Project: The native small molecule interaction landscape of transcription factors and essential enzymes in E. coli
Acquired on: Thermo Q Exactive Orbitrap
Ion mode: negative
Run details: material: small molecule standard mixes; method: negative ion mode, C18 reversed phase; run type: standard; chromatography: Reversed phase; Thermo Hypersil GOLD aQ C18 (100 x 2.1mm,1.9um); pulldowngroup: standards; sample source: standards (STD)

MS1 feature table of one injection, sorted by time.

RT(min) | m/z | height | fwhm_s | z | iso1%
0.69 | 193.992 | 6.0e4 | 20 | - | -
0.69 | 392.851 | 5.6e4 | 6 | - | -
0.69 | 490.836 | 5.6e4 | 8 | - | -
0.69 | 211.948 | 5.5e4 | 8 | - | -
0.69 | 569.940 | 5.4e4 | 4 | - | -
0.69 | 428.888 | 5.4e4 | 6 | - | -
0.69 | 320.933 | 4.8e4 | 11 | - | -
0.69 | 490.872 | 4.7e4 | 7 | - | -
0.69 | 633.941 | 4.6e4 | 4 | - | -
0.69 | 474.863 | 4.5e4 | 6 | - | -
0.69 | 377.999 | 4.5e4 | 4 | - | -
0.69 | 360.900 | 4.3e4 | 7 | - | -
0.69 | 391.872 | 4.2e4 | 6 | - | -
0.69 | 640.783 | 4.0e4 | 8 | - | -
0.69 | 604.820 | 4.0e4 | 6 | - | -
0.69 | 461.288 | 4.0e4 | 18 | - | -
0.70 | 432.880 | 1.1e5 | 10 | - | -
0.70 | 402.881 | 1.1e5 | 7 | - | -
0.70 | 588.844 | 8.2e4 | 7 | - | -
0.70 | 717.905 | 7.2e4 | 4 | - | -
0.70 | 590.788 | 5.7e4 | 10 | - | -
0.70 | 270.970 | 5.3e4 | 21 | - | -
0.70 | 622.789 | 5.2e4 | 12 | - | -
0.70 | 482.863 | 4.7e4 | 12 | - | -
0.70 | 218.061 | 4.3e4 | 4 | - | -
0.72 | 224.964 | 3.4e4 | 19 | - | -
0.74 | 517.958 | 7.1e4 | 11 | - | -
0.74 | 227.201 | 3.8e4 | 38 | - | -
0.74 | 504.879 | 2.8e4 | 11 | - | -
0.74 | 181.976 | 2.6e4 | 14 | - | -
0.75 | 693.859 | 7.5e4 | 4 | - | -
0.75 | 501.931 | 5.9e4 | 4 | - | -
0.75 | 255.008 | 3.9e4 | 19 | - | -
0.75 | 647.916 | 3.7e4 | 11 | - | -
0.75 | 352.905 | 2.6e4 | 10 | - | -
0.77 | 303.986 | 1.1e5 | 4 | - | -
0.77 | 381.929 | 1.1e5 | 5 | - | -
0.77 | 220.021 | 1.0e5 | 4 | - | -
0.77 | 266.027 | 1.0e5 | 5 | - | -
0.77 | 349.991 | 9.7e4 | 4 | - | -
